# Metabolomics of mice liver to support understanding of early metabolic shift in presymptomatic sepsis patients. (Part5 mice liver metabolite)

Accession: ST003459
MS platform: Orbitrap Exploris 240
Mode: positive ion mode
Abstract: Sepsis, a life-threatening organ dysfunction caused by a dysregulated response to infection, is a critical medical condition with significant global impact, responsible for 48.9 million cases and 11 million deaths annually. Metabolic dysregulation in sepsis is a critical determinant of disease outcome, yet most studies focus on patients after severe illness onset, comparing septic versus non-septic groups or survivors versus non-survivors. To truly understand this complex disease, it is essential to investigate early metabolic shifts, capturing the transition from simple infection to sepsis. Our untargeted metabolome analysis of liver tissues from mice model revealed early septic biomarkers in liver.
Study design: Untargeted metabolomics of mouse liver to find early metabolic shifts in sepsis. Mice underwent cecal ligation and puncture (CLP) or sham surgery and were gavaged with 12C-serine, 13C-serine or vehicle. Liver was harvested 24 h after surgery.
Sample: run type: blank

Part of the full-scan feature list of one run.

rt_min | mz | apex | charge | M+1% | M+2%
7.00 | 342.189 | 2.1e5 | - | - | -
7.00 | 130.963 | 9.9e4 | - | - | -
7.00 | 460.311 | 9.1e4 | - | - | -
7.00 | 352.161 | 6.4e4 | - | - | -
7.00 | 448.291 | 5.5e4 | - | - | -
7.00 | 485.812 | 3.7e4 | - | - | -
7.01 | 195.099 | 3.6e5 | - | - | -
7.01 | 277.128 | 3.5e5 | - | - | -
7.01 | 252.207 | 3.1e5 | - | - | -
7.01 | 299.110 | 2.4e5 | - | - | -
7.01 | 294.155 | 1.9e5 | - | - | -
7.01 | 240.121 | 1.6e5 | - | - | -
7.01 | 175.096 | 1.0e5 | - | - | -
7.01 | 197.078 | 9.9e4 | - | - | -
7.01 | 155.070 | 9.1e4 | - | - | -
7.01 | 157.086 | 9.1e4 | - | - | -
7.01 | 189.112 | 7.1e4 | - | - | -
7.01 | 215.070 | 4.3e4 | - | - | -
7.01 | 600.698 | 3.9e4 | - | - | -
7.01 | 159.113 | 3.7e4 | - | - | -
7.02 | 227.212 | 2.9e5 | - | - | -
7.02 | 294.215 | 2.5e5 | - | - | -
7.02 | 209.041 | 2.2e5 | - | - | -
7.02 | 117.070 | 1.1e5 | - | - | -
7.02 | 219.099 | 9.5e4 | - | - | -
7.02 | 203.128 | 5.4e4 | - | - | -
7.02 | 106.086 | 3.9e4 | - | - | -
7.03 | 116.107 | 2.0e5 | - | - | -
7.03 | 99.044 | 1.4e5 | - | - | -
7.03 | 143.118 | 1.1e5 | - | - | -
7.03 | 251.126 | 6.8e4 | - | - | -
7.03 | 333.300 | 6.6e4 | - | - | -
7.03 | 209.154 | 5.5e4 | - | - | -
7.03 | 271.152 | 5.4e4 | - | - | -
7.03 | 198.185 | 4.9e4 | - | - | -
7.04 | 266.223 | 2.4e5 | - | - | -
7.04 | 249.170 | 7.8e4 | - | - | -
7.04 | 231.159 | 7.7e4 | - | - | -
7.04 | 83.049 | 4.6e4 | - | - | -
7.04 | 160.133 | 4.3e4 | - | - | -
7.04 | 294.866 | 3.5e4 | - | - | -
7.06 | 141.091 | 2.2e5 | - | - | -
7.06 | 158.118 | 2.2e5 | - | - | -
7.06 | 213.110 | 1.6e5 | - | - | -
7.06 | 271.115 | 9.7e4 | - | - | -
7.06 | 221.138 | 9.4e4 | - | - | -
7.06 | 228.159 | 9.1e4 | - | - | -
7.06 | 181.085 | 9.0e4 | - | - | -
7.06 | 342.249 | 8.8e4 | - | - | -
7.06 | 159.102 | 7.1e4 | - | - | -
7.06 | 504.338 | 6.2e4 | - | - | -
7.06 | 234.134 | 4.3e4 | - | - | -
7.06 | 336.931 | 3.8e4 | - | - | -
7.06 | 210.149 | 3.7e4 | - | - | -
7.07 | 325.222 | 9.1e4 | - | - | -
7.07 | 294.118 | 6.1e4 | - | - | -
7.07 | 148.097 | 5.7e4 | - | - | -
7.07 | 177.127 | 4.3e4 | - | - | -
7.07 | 207.138 | 3.8e4 | - | - | -
7.08 | 339.228 | 1.9e5 | - | - | -
7.08 | 327.008 | 5.4e4 | - | - | -
7.08 | 255.158 | 5.0e4 | - | - | -
7.09 | 134.959 | 5.4e4 | - | - | -
7.09 | 163.075 | 5.3e4 | - | - | -
7.09 | 168.102 | 4.9e4 | - | - | -
7.10 | 566.428 | 1.8e5 | - | - | -
7.10 | 218.139 | 5.8e4 | - | - | -
7.10 | 98.096 | 4.8e4 | - | - | -
7.11 | 245.138 | 2.9e5 | - | - | -
7.11 | 285.131 | 1.5e5 | - | - | -
7.11 | 386.275 | 1.2e5 | - | - | -
7.11 | 229.107 | 1.1e5 | - | - | -
7.12 | 306.155 | 3.3e5 | - | - | -
7.12 | 343.136 | 2.5e5 | - | - | -
7.12 | 390.120 | 1.8e5 | - | - | -
7.12 | 311.110 | 1.7e5 | - | - | -
7.12 | 116.986 | 1.4e5 | - | - | -
7.12 | 308.170 | 1.3e5 | - | - | -
7.12 | 147.080 | 1.2e5 | - | - | -
7.12 | 255.232 | 7.6e4 | - | - | -
7.12 | 248.900 | 7.6e4 | - | - | -
7.13 | 184.133 | 2.0e5 | - | - | -
7.13 | 83.060 | 1.2e5 | - | - | -
7.13 | 90.091 | 8.8e4 | - | - | -
7.13 | 444.807 | 7.8e4 | - | - | -
7.15 | 301.162 | 3.2e5 | - | - | -
7.15 | 269.136 | 2.8e5 | - | - | -
7.15 | 277.141 | 2.7e5 | - | - | -
7.15 | 128.107 | 2.5e5 | - | - | -
7.15 | 168.138 | 1.8e5 | - | - | -
7.15 | 112.039 | 1.5e5 | - | - | -
7.15 | 430.301 | 1.5e5 | - | - | -
7.15 | 246.170 | 1.2e5 | - | - | -
7.15 | 199.133 | 9.6e4 | - | - | -
7.15 | 190.077 | 9.6e4 | - | - | -
7.15 | 119.085 | 9.3e4 | - | - | -
7.15 | 366.865 | 7.3e4 | - | - | -
7.15 | 240.159 | 6.9e4 | - | - | -
7.16 | 241.141 | 3.9e5 | - | - | -
7.16 | 186.149 | 2.2e5 | - | - | -
